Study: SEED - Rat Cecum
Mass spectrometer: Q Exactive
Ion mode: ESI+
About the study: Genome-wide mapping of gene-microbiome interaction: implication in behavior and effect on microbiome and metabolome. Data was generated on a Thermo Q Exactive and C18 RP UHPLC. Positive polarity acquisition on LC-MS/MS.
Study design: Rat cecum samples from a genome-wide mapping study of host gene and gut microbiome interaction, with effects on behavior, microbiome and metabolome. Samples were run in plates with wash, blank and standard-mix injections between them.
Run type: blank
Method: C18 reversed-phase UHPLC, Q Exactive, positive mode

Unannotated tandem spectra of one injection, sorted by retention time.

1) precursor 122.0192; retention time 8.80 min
m/z (Th): 58.0804,62.9293,78.9973,80.9452,84.9596,97.0075,104.0084,122.0191
Int.: 15,94,29,20,124,262,25,999

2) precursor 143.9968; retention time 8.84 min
m/z (Th): 62.9295,78.9971,84.9598,97.0075,102.0131,102.9701,120.0236,120.9807,121.9661,122.0192
Int.: 36,46,999,139,38,154,449,56,214,446

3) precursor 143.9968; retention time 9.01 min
m/z (Th): 62.9294,78.9971,84.9598,97.0076,102.0131,102.9701,120.0235,120.9807,121.9660,122.0192
Int.: 16,43,999,181,45,172,500,51,170,496

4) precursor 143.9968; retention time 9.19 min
m/z (Th): 60.9869,78.9973,84.9598,97.0077,102.0130,102.9703,120.0235,120.9809,121.9660,122.0191
Int.: 17,47,999,159,42,160,536,62,169,502

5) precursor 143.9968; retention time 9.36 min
m/z (Th): 62.9294,78.9972,84.9598,97.0076,102.0131,102.9702,120.0236,120.9809,121.9660,122.0192
Int.: 23,22,999,159,48,173,470,46,181,450

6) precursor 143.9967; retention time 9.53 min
m/z (Th): 62.9296,78.9975,84.9598,97.0076,102.0127,102.9703,120.0235,120.9812,121.9662,122.0192
Int.: 37,46,999,148,63,163,505,57,186,475

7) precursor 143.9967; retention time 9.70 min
m/z (Th): 62.9294,78.9972,84.9598,97.0077,102.0132,102.9702,120.0236,120.9809,121.9661,122.0191
Int.: 42,45,999,146,40,164,436,57,192,473

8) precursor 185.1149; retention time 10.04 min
m/z (Th): 60.9582,84.9597,88.0640,120.9648,125.9864,143.9814,143.9971,185.1152
Int.: 44,662,45,64,63,58,105,999

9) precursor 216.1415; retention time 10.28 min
m/z (Th): 92.0526,92.9002,133.9268,151.9374,169.9485,173.8911,174.9525,176.1471,216.1412
Int.: 65,141,504,999,32,27,34,52,593

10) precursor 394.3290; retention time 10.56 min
m/z (Th): 57.0336,253.8488,298.7549,394.3291
Int.: 32,39,35,999

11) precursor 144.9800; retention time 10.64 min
m/z (Th): 62.9294,103.9555,121.9661,122.9702,144.9820
Int.: 219,141,999,13,47

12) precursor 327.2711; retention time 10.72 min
m/z (Th): 77.0056,95.0159,145.0674,152.8221,162.0531,327.2700
Int.: 119,999,58,78,67,441

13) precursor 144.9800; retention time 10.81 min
m/z (Th): 62.9294,103.9555,121.9660,122.9695,144.9821
Int.: 201,131,999,11,49

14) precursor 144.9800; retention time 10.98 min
m/z (Th): 62.9294,103.9555,120.9650,121.9661,144.9822
Int.: 187,121,11,999,54

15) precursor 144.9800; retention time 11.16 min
m/z (Th): 62.9294,103.9555,121.9661,144.9820
Int.: 211,133,999,47

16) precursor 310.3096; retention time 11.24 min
m/z (Th): 116.9879,142.9547,160.9652,244.9804,245.7947,245.9830,246.9770,264.9874,310.3083
Int.: 39,178,152,42,42,79,567,270,999

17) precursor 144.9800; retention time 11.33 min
m/z (Th): 62.9294,103.9556,120.9646,121.9661,144.9821
Int.: 210,140,33,999,50

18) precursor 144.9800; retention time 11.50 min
m/z (Th): 62.9294,103.9555,120.9645,121.9660,144.9822
Int.: 210,145,11,999,40

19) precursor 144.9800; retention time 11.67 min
m/z (Th): 62.9294,103.9555,120.9648,121.9660,144.9818
Int.: 179,128,12,999,53

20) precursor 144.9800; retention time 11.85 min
m/z (Th): 62.9294,103.9555,120.9650,121.9661,144.9826
Int.: 186,114,15,999,48
